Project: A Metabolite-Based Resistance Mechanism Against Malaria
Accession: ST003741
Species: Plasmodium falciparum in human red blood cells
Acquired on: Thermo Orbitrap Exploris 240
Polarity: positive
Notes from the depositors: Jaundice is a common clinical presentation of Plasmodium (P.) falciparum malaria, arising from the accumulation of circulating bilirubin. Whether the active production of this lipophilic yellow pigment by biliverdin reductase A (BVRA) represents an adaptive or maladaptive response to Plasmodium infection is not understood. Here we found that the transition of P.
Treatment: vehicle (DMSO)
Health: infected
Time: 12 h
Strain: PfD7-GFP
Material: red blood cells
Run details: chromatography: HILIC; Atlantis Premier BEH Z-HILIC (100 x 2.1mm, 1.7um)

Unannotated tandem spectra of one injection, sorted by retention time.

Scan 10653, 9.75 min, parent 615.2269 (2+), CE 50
128.0999 21
184.7057 20
239.1057 100
277.0533 96
318.9696 26
357.9482 24
515.1491 69

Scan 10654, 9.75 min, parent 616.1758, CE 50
182.8754 17
239.1064 54
277.0534 40
278.0587 20
384.9467 19
497.1421 43
498.1502 81
557.1630 88
616.1698 100

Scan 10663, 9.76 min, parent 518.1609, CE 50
97.9123 82
279.0605 100
322.0359 90
344.7866 85

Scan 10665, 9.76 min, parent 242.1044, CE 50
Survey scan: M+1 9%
69.0786 57
70.0653 92
88.0751 59
131.1180 100
134.8573 57

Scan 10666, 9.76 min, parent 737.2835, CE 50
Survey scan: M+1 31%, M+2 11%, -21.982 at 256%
95.1265 6
157.1330 6
261.0875 100
262.0898 55
263.0848 50
264.0885 18
496.3901 6
627.3746 7
681.3333 6

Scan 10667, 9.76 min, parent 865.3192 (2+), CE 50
246.0201 13
261.0881 100
262.0919 16
277.0596 64
1227.1615 15
1491.5835 15

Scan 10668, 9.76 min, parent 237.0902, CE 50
92.9388 36
97.0764 60
128.0947 100
192.0576 39

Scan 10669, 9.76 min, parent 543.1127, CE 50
178.0224 12
305.0136 100
436.8793 12
543.1168 20

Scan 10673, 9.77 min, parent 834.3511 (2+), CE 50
228.4169 6
233.7794 4
239.1057 100
239.1362 4
240.1098 8
1026.2418 4

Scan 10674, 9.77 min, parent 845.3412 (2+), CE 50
195.9421 9
239.1061 100
261.0874 74
317.3130 10
414.8754 11
710.8284 11
780.6747 10
1065.4507 10
1483.7445 12

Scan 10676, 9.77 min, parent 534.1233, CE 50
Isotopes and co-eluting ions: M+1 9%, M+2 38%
265.9778 3
294.0100 4
295.0254 25
296.0242 100
337.0514 6
534.1213 8

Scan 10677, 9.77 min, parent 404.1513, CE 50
60.3247 31
75.1058 37
97.9312 32
222.3566 36
239.1055 100

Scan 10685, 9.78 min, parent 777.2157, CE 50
115.9710 38
301.0171 100
539.1142 77
695.9437 38

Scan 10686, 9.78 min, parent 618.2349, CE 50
155.0690 80
261.0878 99
277.2974 79
501.0930 84
557.3958 100

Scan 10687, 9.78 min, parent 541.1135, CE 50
90.1073 9
115.9032 9
128.0945 16
154.8702 7
161.1714 10
272.7704 9
272.9684 13
289.0322 13
303.0164 100
541.1171 15

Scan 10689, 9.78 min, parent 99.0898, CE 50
40.0672 64
41.3592 66
41.5719 76
45.9207 72
48.1097 71
54.5413 65
99.0913 100

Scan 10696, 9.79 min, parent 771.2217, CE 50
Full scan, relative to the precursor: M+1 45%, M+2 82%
293.0103 4
295.0253 100
336.0507 5
533.1237 19

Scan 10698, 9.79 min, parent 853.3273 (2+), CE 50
235.5087 12
239.1063 100
277.0600 48
382.9544 13
515.1505 23
638.3543 13
739.0322 14

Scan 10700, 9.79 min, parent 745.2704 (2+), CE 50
166.6726 17
185.3736 17
226.1423 19
261.0860 100
276.4522 21
277.0625 53
360.2345 23

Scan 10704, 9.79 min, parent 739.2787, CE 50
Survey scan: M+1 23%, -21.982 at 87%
247.0929 26
261.0875 100
262.0915 25
263.0834 82

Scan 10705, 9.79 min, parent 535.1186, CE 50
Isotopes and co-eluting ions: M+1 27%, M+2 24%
57.3321 6
60.4153 6
101.7982 5
110.7011 5
136.7723 5
170.7659 6
200.2858 7
297.0229 36
298.0208 11
299.0156 100

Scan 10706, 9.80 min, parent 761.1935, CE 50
283.0682 100
284.0736 28
285.0661 38
523.1000 23

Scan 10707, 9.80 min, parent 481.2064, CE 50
58.0517 15
173.0665 17
241.1017 100
408.4991 16
470.7238 15

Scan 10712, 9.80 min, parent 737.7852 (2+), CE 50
157.1333 4
261.0877 100
262.0907 6

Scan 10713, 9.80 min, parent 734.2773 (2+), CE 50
239.1064 100
277.0547 66
515.1514 83

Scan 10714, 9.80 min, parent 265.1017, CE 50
51.9670 10
114.0723 17
247.0918 100
258.2137 11

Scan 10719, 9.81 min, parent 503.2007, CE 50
61.8496 12
109.8382 15
121.4121 12
148.5703 12
164.5206 13
165.2233 12
198.5209 14
206.7448 13
239.1061 32
247.0915 100

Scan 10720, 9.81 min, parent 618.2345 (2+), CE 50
148.5556 45
157.8101 46
228.4358 62
261.0872 100
970.0670 46
1018.3803 62

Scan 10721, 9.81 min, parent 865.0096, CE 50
261.0884 100
277.0630 34
500.0441 26
584.4194 28
769.1311 26

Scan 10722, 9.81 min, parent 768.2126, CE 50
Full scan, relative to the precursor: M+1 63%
81.6082 30
105.5442 30
136.5230 27
228.4232 39
292.0288 100
530.1279 41

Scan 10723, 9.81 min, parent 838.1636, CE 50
113.0441 69
114.1300 66
238.2442 76
261.0880 100
444.4867 62
754.3507 74

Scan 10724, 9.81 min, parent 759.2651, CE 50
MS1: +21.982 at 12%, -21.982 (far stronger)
261.0884 9
283.0696 100

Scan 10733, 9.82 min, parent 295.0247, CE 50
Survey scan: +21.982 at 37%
138.6638 13
295.0249 100

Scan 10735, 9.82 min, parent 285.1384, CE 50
147.9555 22
240.1091 48
241.1030 100
274.1574 24

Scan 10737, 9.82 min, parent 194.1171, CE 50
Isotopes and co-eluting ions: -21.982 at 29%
56.9016 15
58.0651 35
98.8560 17
135.0438 100
194.1168 80

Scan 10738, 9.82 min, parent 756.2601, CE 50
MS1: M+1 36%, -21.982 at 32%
93.8392 85
112.5927 84
185.0275 100
435.9403 80

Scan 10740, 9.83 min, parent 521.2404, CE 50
85.1380 3
87.1802 3
228.4250 4
261.0847 4
283.0696 100

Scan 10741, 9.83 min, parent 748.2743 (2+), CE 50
155.3482 83
261.0901 98
283.0674 100
1363.8767 95

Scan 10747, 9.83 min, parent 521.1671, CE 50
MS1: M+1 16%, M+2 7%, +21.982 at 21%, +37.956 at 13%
82.0175 4
257.9967 4
261.0881 7
283.0695 100
435.8509 4

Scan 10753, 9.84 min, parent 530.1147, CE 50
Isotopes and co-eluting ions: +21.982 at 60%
236.9300 83
262.0075 100
267.1471 84
289.7202 93

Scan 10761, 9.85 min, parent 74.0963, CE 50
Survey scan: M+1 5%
46.0650 11
74.0963 100

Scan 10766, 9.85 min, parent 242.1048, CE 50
50.1354 28
104.0298 29
132.3075 28
173.9976 31
187.6922 32
197.6815 28
242.1062 100

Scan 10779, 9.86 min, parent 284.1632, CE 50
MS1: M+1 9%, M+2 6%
50.9616 18
141.9612 16
214.0623 18
224.7725 15
239.1064 100
240.1093 32

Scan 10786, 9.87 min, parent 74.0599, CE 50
46.0650 100
74.0601 8

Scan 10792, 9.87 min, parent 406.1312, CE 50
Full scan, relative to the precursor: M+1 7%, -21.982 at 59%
64.3391 37
75.0399 38
406.1322 100

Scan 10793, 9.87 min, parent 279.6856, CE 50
56.8178 60
58.0652 86
206.1534 100
279.6859 92

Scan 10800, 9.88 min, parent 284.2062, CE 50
62.4986 41
68.1866 33
69.1647 35
77.4775 33
85.8942 36
93.5452 33
105.9082 36
109.6230 34
148.2404 38
239.1061 100

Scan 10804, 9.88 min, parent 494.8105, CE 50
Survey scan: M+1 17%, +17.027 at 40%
110.3357 91
252.3581 88
308.7658 86
342.5004 97
389.3509 100

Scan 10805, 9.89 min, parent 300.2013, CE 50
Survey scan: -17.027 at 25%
52.8789 80
89.0597 100
116.8061 98
178.5206 92

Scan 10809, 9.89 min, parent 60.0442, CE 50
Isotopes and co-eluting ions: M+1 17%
42.0337 2
43.0178 37
60.0443 100

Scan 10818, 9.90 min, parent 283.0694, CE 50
133.2775 19
205.0988 20
217.3797 19
239.1064 98
283.0718 100

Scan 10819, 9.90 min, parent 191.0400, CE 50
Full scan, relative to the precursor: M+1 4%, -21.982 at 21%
45.0975 24
47.3984 25
60.3293 22
89.3804 20
100.2396 20
105.9628 20
165.4277 21
191.0398 100

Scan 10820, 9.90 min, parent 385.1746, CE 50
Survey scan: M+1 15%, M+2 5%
66.9620 32
239.1070 100
268.1884 29
372.3742 40

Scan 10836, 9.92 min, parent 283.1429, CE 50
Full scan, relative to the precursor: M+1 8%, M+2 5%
50.2358 12
55.5987 12
65.2669 13
73.7470 12
80.2772 13
97.4387 13
113.3924 13
113.4044 12
227.7540 12
239.1067 100

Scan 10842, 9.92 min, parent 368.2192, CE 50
52.3817 100
60.0833 88
81.5417 85
83.3354 85
137.5633 88
257.0439 99

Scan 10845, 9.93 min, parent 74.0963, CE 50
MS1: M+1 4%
46.0651 11
74.0964 100

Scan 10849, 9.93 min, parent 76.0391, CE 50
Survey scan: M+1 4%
50.6148 35
54.3249 39
58.3423 44
66.9025 40
72.2381 44
72.7879 42
76.0394 100

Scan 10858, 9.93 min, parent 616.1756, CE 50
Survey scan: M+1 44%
83.0945 17
94.0172 17
137.9442 19
218.0941 19
254.0746 16
478.7873 20
497.1411 59
498.1506 70
557.1653 82
616.1763 100

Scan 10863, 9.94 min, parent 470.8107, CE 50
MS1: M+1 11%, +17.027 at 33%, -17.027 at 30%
91.9380 68
290.1494 67
318.7923 100
337.0060 60

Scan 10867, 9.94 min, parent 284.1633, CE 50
63.6222 53
70.4940 50
79.4535 54
83.5351 60
134.9916 56
239.1067 100
